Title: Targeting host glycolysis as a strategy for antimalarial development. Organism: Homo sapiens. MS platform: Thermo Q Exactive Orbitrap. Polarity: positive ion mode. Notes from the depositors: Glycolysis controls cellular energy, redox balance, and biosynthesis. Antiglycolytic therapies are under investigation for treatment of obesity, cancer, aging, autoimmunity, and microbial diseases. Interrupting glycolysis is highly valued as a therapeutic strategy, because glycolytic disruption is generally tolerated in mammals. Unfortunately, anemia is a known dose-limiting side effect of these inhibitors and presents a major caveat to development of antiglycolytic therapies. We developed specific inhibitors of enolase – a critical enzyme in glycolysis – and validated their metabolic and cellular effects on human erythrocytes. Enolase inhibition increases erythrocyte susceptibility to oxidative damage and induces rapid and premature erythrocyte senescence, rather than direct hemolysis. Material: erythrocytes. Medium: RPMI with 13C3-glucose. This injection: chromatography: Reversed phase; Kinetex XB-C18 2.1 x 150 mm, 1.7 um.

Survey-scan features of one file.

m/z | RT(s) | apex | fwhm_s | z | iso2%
188.023 | 61 | 7.2e5 | 4 | - | -
74.033 | 61 | 7.0e5 | 5 | - | -
192.062 | 61 | 5.8e5 | 3 | - | -
112.539 | 61 | 4.8e5 | 4 | - | -
81.521 | 61 | 4.4e5 | 7 | - | -
84.038 | 61 | 3.8e5 | 5 | - | -
98.551 | 61 | 3.6e5 | 5 | - | -
74.034 | 61 | 3.6e5 | 4 | - | -
218.984 | 62 | 3.2e6 | 5 | 1 | 25
200.973 | 62 | 9.0e5 | 5 | 1 | 23
286.959 | 62 | 3.6e5 | 5 | - | -
216.951 | 62 | 3.1e5 | 5 | - | -
117.139 | 62 | 1.4e6 | 6 | - | -
72.029 | 62 | 1.2e6 | 5 | - | -
72.082 | 62 | 1.0e6 | 8 | - | -
132.998 | 62 | 1.0e6 | 5 | - | -
80.035 | 62 | 5.3e5 | 6 | - | -
71.532 | 62 | 3.5e5 | 3 | - | -
70.066 | 62 | 3.3e5 | 6 | - | -
203.223 | 63 | 1.1e7 | 4 | 1 | -
129.139 | 63 | 3.7e6 | 6 | 1 | -
147.113 | 63 | 2.8e6 | 5 | 1 | -
133.097 | 63 | 2.6e6 | 5 | 1 | -
116.071 | 63 | 2.1e6 | 5 | - | -
215.223 | 63 | 1.9e6 | 7 | 1 | -
112.113 | 63 | 1.9e6 | 6 | 1 | -
156.077 | 63 | 1.6e6 | 5 | 1 | -
130.086 | 63 | 1.5e6 | 5 | - | -
157.084 | 63 | 1.3e6 | 12 | - | -
271.188 | 63 | 8.0e5 | 9 | 1 | -
201.072 | 63 | 3.5e5 | 4 | - | -
268.960 | 63 | 4.3e5 | 4 | - | -
318.937 | 63 | 4.2e5 | 3 | - | -
334.911 | 63 | 4.1e5 | 4 | 1 | -
110.072 | 63 | 3.9e5 | 5 | - | -
146.165 | 64 | 9.4e6 | 6 | 1 | -
272.943 | 64 | 5.8e5 | 8 | - | -
204.957 | 64 | 5.1e5 | 5 | - | -
122.058 | 64 | 5.1e5 | 9 | - | -
304.892 | 65 | 1.9e6 | 5 | 1 | 28
